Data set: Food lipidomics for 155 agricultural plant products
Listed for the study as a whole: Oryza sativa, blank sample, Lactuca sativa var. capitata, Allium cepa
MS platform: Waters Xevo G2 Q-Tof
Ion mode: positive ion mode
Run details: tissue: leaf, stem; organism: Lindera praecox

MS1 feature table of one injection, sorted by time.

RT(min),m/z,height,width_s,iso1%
11.59,171.1462,3.5e2,2,-
11.59,188.9610,9.8e2,3,-
11.60,391.2871,1.1e3,2,-
11.60,871.5719,8.5e2,7,-
11.60,149.9233,4.4e2,2,-
11.60,1275.1102,3.5e2,2,-
11.62,391.2825,1.2e3,4,-
11.62,147.9242,5.4e2,1,-
11.62,149.9360,5.3e2,3,-
11.62,129.1056,5.1e2,2,-
11.62,114.0958,3.8e2,1,-
11.62,170.1261,8.9e2,2,-
11.62,536.4415,3.0e2,9,-
11.63,149.9308,8.1e2,5,-
11.64,392.2884,4.1e2,3,-
11.64,111.0940,5.6e2,4,-
11.64,338.3404,3.5e2,5,-
11.65,392.2820,5.0e2,2,-
11.65,155.1172,3.7e2,3,-
11.65,169.1347,9.1e2,5,-
11.65,301.2131,3.5e2,3,-
11.66,871.5973,3.7e2,3,88
11.66,139.1243,3.4e2,4,-
11.68,183.1491,5.6e2,7,-
11.69,872.5680,4.8e2,3,-
11.70,1113.0059,1.4e3,4,63
11.70,1203.8747,6.3e2,2,-
11.70,1022.9515,4.6e2,2,-
11.70,171.1530,4.6e2,1,-
11.70,752.7330,3.8e2,2,-
11.70,251.1824,3.6e2,2,-
11.70,690.5053,3.5e2,12,-
11.70,712.4773,3.3e2,2,-
11.70,1154.0374,3.4e2,2,105
11.71,1115.0301,4.4e2,1,-
11.71,205.1991,2.9e2,2,-
11.71,893.5362,3.3e2,2,-
11.72,190.9588,8.2e2,8,-
11.72,715.5111,2.9e2,3,-
11.73,279.1563,4.5e2,4,-
11.73,171.1471,4.1e2,2,-
11.73,450.3530,3.1e2,2,-
11.73,1022.9593,8.1e2,6,-
11.73,170.1305,7.8e2,4,-
11.73,151.1226,4.8e2,3,-
11.74,427.3677,3.7e2,2,-
11.74,188.9579,8.0e2,9,-
11.74,147.9364,6.3e2,2,-
11.74,114.0929,4.2e2,4,-
11.75,1023.9745,7.9e2,2,-
11.75,871.5631,7.6e2,5,-
11.75,169.1306,5.5e2,2,-
11.75,714.4942,5.5e2,2,-
11.75,1115.0228,3.4e2,2,-
11.75,1048.9765,2.9e2,2,-
11.76,391.2839,1.3e3,23,-
11.76,171.1514,5.4e2,4,-
11.76,872.5999,3.6e2,2,-
11.76,137.1079,3.2e2,1,-
11.76,142.1238,2.9e2,3,-
11.77,128.1101,3.5e2,1,-
11.77,536.4377,3.2e2,2,-
11.77,1113.9881,4.0e2,2,-
11.77,301.2145,3.9e2,7,-
11.77,183.1437,3.9e2,2,-
11.78,1023.9617,7.8e2,4,-
11.78,1049.9804,3.4e2,3,-
11.78,1051.0013,3.2e2,3,-
11.78,427.3737,7.2e2,3,-
11.79,575.5000,3.2e2,2,-
11.79,169.1338,1.1e3,11,-
11.79,149.0208,5.2e2,2,-
11.80,158.1556,3.4e2,2,-
11.80,128.1056,3.3e2,2,-
11.80,427.3822,3.1e2,5,-
11.80,1048.9877,5.6e2,4,-
11.80,714.5145,4.7e2,1,-
11.80,754.7313,2.8e2,3,-
11.81,149.0237,7.4e2,8,-
11.81,118.0901,4.5e2,1,-
11.81,1050.9596,4.3e2,2,-
11.81,183.1511,4.1e2,11,-
11.81,139.1256,3.1e2,8,-
11.82,1048.9686,9.0e2,3,-
11.82,398.3844,3.5e2,3,-
11.82,1113.0409,3.0e2,2,-
11.83,171.1474,4.8e2,2,-
11.83,754.7409,4.9e2,1,-
11.84,397.3886,1.6e3,1,-
11.84,1049.9684,3.6e2,3,-
11.84,1023.9679,4.7e2,2,-
11.85,183.1469,4.0e2,4,-
11.86,188.9564,8.4e2,3,-
11.86,171.1517,4.2e2,2,-
11.87,391.2758,1.1e3,3,-
11.87,1491.4600,3.7e2,4,-
11.87,167.0303,2.9e2,3,-
11.87,149.9314,7.9e2,19,-
11.87,128.1050,4.4e2,4,-
11.87,125.1071,5.6e2,7,-
11.88,392.2851,7.1e2,2,-
11.88,171.1476,5.2e2,5,-
11.88,397.3824,1.7e3,6,40
11.88,111.0928,5.8e2,12,-
11.88,207.1557,3.2e2,4,-
11.89,755.7388,5.4e2,5,-
11.89,190.9546,5.9e2,4,-
11.89,139.1206,4.4e2,3,-
11.89,207.1629,3.0e2,5,-
11.90,129.1032,5.9e2,2,-
11.90,167.0273,4.2e2,1,-
11.90,536.4385,2.9e2,6,-
11.90,796.7551,5.2e2,2,-
11.90,450.3545,3.5e2,2,-
11.91,188.9588,7.9e2,7,-
11.92,1492.4633,3.6e2,2,-
11.93,398.3823,3.8e2,2,-
11.93,714.5071,3.6e2,3,-
11.93,128.1104,4.3e2,2,-
11.93,690.5022,3.8e2,1,-
11.93,755.7494,3.6e2,3,-
11.93,147.9350,5.3e2,3,-
11.94,190.9528,3.8e2,3,-
11.94,871.5746,7.5e2,6,-
11.94,111.0899,6.2e2,2,-
11.95,151.1223,3.4e2,3,-
11.96,872.5716,5.4e2,3,-
11.96,114.0921,4.1e2,1,-
11.96,1082.0270,3.4e2,2,-
11.96,301.2158,3.9e2,1,-
11.97,279.1566,4.2e2,5,-
11.97,142.1228,3.9e2,1,-
11.97,285.2324,3.3e2,2,-
11.98,169.1324,1.2e3,8,-
11.98,147.9327,1.2e3,4,-
11.98,156.1387,3.0e2,1,-
11.99,188.9561,1.1e3,2,-
11.99,128.1035,5.2e2,1,-
11.99,190.9581,7.3e2,10,-
11.99,301.2181,3.6e2,2,-
12.00,1082.0515,4.5e2,1,-
12.00,1105.0315,3.1e2,2,-
12.00,392.2919,4.8e2,2,-
12.00,207.1601,3.7e2,3,-
12.00,171.1501,3.6e2,5,-
12.01,690.5171,3.5e2,5,-
12.01,199.1797,3.4e2,2,-
12.02,129.1084,5.0e2,2,-
12.02,427.3810,4.1e2,5,-
12.02,754.7150,3.0e2,5,-
12.03,1062.9833,5.1e2,5,85
12.03,155.1177,4.2e2,4,-
12.03,450.3545,3.8e2,3,-
12.03,714.4734,3.7e2,1,-
12.03,129.1013,5.5e2,4,-
12.03,169.1356,9.6e2,3,-
12.05,190.9520,4.8e2,2,-
12.05,149.0242,7.9e2,14,-
12.06,167.0360,4.2e2,5,-
12.06,171.1409,8.3e2,1,-
12.07,1082.0291,3.4e2,3,-
12.08,139.1251,5.2e2,3,-
12.08,129.1049,3.8e2,3,-
12.08,199.1679,3.3e2,2,-
12.08,183.1493,4.7e2,4,-
12.08,149.0210,3.9e2,2,-
12.08,142.1247,3.0e2,3,-
12.09,427.3769,4.3e2,2,-
12.09,714.4947,3.9e2,3,-
12.09,207.1622,3.2e2,3,-
12.09,151.1227,4.4e2,4,-
12.09,155.1165,3.9e2,2,-
12.09,873.5852,3.1e2,2,-
12.10,690.5049,3.8e2,6,-
12.10,392.2921,3.3e2,4,-
12.10,1063.0089,5.5e2,2,-
12.11,872.5658,5.4e2,2,-
12.12,111.0920,6.3e2,2,-
12.12,156.1389,4.3e2,2,-
12.12,153.1296,2.9e2,2,-
12.13,391.2860,1.2e3,4,-
12.13,125.1106,4.6e2,3,-
12.14,167.0346,6.8e2,2,-
12.14,169.1288,4.6e2,2,-
12.14,128.1076,6.1e2,3,-
12.15,111.0908,7.7e2,3,-
12.15,125.1074,4.5e2,4,-
12.15,715.5135,3.2e2,1,-
12.16,147.9343,6.5e2,3,-
12.16,427.3748,4.2e2,2,-
12.16,111.0954,5.8e2,3,-
12.17,536.4470,4.3e2,1,-
12.18,301.2188,4.1e2,3,-
12.18,142.1237,3.1e2,2,-
12.18,171.1522,2.9e2,3,-
12.19,170.1373,3.4e2,3,-
12.20,190.9587,9.1e2,5,-
12.20,171.1347,3.0e2,2,-
12.21,1115.0295,3.3e2,3,-
12.21,156.1401,3.2e2,2,-
